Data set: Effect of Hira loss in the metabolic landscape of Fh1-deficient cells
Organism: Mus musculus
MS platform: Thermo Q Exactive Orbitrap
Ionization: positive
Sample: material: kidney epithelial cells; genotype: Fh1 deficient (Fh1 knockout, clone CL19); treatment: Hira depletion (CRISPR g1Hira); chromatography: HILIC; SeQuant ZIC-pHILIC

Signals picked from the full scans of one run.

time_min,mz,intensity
9.50,242.158,2.3e5
9.50,188.092,2.2e5
9.50,685.202,2.0e5
9.50,153.066,2.0e5
9.50,137.115,1.9e5
9.52,656.251,1.2e6
9.52,402.143,1.1e6
9.52,190.107,1.0e6
9.52,279.159,6.9e5
9.52,212.075,5.1e5
9.52,664.114,5.0e5
9.52,369.159,3.9e5
9.52,128.070,3.8e5
9.52,245.149,3.2e5
9.52,212.014,2.8e5
9.52,299.161,2.5e5
9.52,505.221,2.3e5
9.52,170.117,2.2e5
9.52,176.092,2.2e5
9.54,251.000,1.2e6
9.54,111.055,5.4e5
9.54,167.101,4.9e5
9.54,139.050,4.7e5
9.54,286.200,3.8e5
9.54,275.103,3.6e5
9.54,226.107,3.6e5
9.54,244.118,3.4e5
9.54,297.159,3.3e5
9.54,168.113,3.2e5
9.54,298.096,3.0e5
9.54,212.066,2.9e5
9.54,100.076,2.8e5
9.54,122.081,2.7e5
9.54,537.165,2.7e5
9.54,232.117,2.5e5
9.54,486.280,2.3e5
9.54,167.081,2.2e5
9.54,190.957,2.1e5
9.54,271.151,2.1e5
9.54,432.067,2.0e5
9.55,257.149,1.3e6
9.55,193.133,2.9e5
9.55,92.071,2.8e5
9.55,414.259,2.8e5
9.55,426.180,2.7e5
9.55,177.054,2.6e5
9.55,378.150,2.6e5
9.55,253.179,2.5e5
9.55,127.086,2.4e5
9.55,135.101,2.4e5
9.55,388.196,2.3e5
9.55,120.081,2.2e5
9.55,188.958,2.2e5
9.55,149.117,2.1e5
9.57,382.200,1.4e6
9.57,239.139,1.2e6
9.57,187.107,1.0e6
9.57,207.124,9.3e5
9.57,401.247,6.1e5
9.57,578.273,5.4e5
9.57,332.998,4.4e5
9.57,217.107,4.2e5
9.57,97.040,3.9e5
9.57,657.254,3.5e5
9.57,136.087,3.3e5
9.57,172.097,2.9e5
9.57,96.064,2.8e5
9.57,550.708,2.5e5
9.57,162.043,2.5e5
9.57,333.168,2.4e5
9.57,221.138,2.3e5
9.57,170.081,2.3e5
9.57,180.086,2.2e5
9.57,225.123,2.2e5
9.57,216.066,2.1e5
9.57,223.096,2.1e5
9.57,216.095,1.9e5
9.59,323.174,1.0e6
9.59,287.221,9.6e5
9.59,252.997,8.7e5
9.59,313.175,7.2e5
9.59,157.170,6.3e5
9.59,344.034,5.8e5
9.59,195.122,3.9e5
9.59,348.140,3.8e5
9.59,185.092,3.2e5
9.59,278.124,3.1e5
9.59,151.087,2.6e5
9.61,74.097,1.5e6
9.61,146.092,8.8e5
9.61,189.123,6.7e5
9.61,130.123,6.0e5
9.61,141.113,4.9e5
9.61,187.127,4.6e5
9.61,100.112,3.5e5
9.61,224.185,3.0e5
9.61,300.201,2.4e5
9.63,113.090,7.0e5
9.63,98.984,5.2e5
9.63,231.124,4.1e5
9.63,634.269,3.5e5
9.63,388.254,3.4e5
9.65,165.113,1.1e6
9.65,364.702,3.9e5
9.67,102.074,1.1e6
9.67,147.095,8.3e5
9.67,130.041,8.0e5
9.67,380.146,7.8e5
9.67,130.067,6.0e5
9.69,89.071,6.1e5
9.69,147.101,4.5e5
9.69,72.081,2.1e5
9.71,147.086,1.6e6
9.71,293.145,1.4e6
9.71,340.153,9.6e5
9.71,136.022,6.2e5
9.71,89.540,2.5e5
9.73,360.169,1.1e6
9.73,80.050,5.3e5
9.73,112.039,3.2e5
9.73,361.162,2.2e5
9.75,85.052,6.3e5
9.75,593.414,2.3e5
9.77,185.032,6.7e5
9.79,360.159,2.1e6
9.79,130.056,1.9e6
9.79,147.088,1.3e6
9.79,130.059,8.6e5
9.79,191.040,2.4e5
9.80,130.058,9.3e5
9.80,75.031,2.9e5
9.82,101.073,3.3e5
9.82,402.128,2.7e5
9.84,151.048,8.0e5
9.84,315.127,4.5e5
9.86,87.044,1.8e6
9.86,343.164,5.6e5
9.86,394.189,4.3e5
9.86,634.270,4.2e5
9.88,316.126,5.7e5
9.88,152.032,4.8e5
9.88,447.690,3.8e5
9.90,72.045,6.1e5
9.90,129.139,4.8e5
9.90,286.151,4.1e5
9.90,190.118,3.8e5
9.92,213.094,2.4e6
9.92,195.088,9.2e5
9.92,472.265,8.0e5
9.92,196.080,5.3e5
9.92,87.055,3.5e5
9.94,418.052,7.2e5
9.94,416.055,7.0e5
9.94,610.182,5.7e5
9.94,166.086,4.7e5
9.94,130.086,4.6e5
9.94,587.247,3.8e5
9.94,190.097,3.6e5
9.94,235.154,3.4e5
9.94,178.058,3.2e5
9.96,207.124,9.6e5
9.96,246.181,7.2e5
9.96,346.031,5.2e5
9.96,305.251,4.9e5
9.96,91.052,3.3e5
9.96,297.159,3.0e5
9.96,344.227,2.9e5
9.96,227.139,2.8e5
9.96,151.086,2.7e5
9.98,128.070,6.8e5
9.98,98.984,4.5e5
9.98,384.220,3.9e5
9.98,212.130,3.3e5
9.98,191.040,3.1e5
10.00,810.131,5.4e5
10.00,157.097,5.4e5
10.00,144.085,3.3e5
10.00,212.063,3.2e5
10.00,385.196,3.0e5
10.00,132.065,2.8e5
10.00,168.044,2.6e5
10.00,180.102,2.3e5
10.00,239.148,2.3e5
10.02,258.153,3.1e5
10.02,135.101,2.9e5
10.02,325.126,2.8e5
10.02,248.035,2.7e5
10.02,206.140,2.6e5
10.02,165.102,2.2e5
10.02,288.224,2.2e5
10.02,389.103,2.2e5
10.02,120.081,2.0e5
10.04,76.039,1.3e6
10.04,332.998,5.5e5
10.04,101.060,5.0e5
10.04,100.112,4.2e5
10.04,100.076,4.1e5
10.04,142.086,4.1e5
10.04,265.165,2.0e5
10.04,91.054,2.0e5
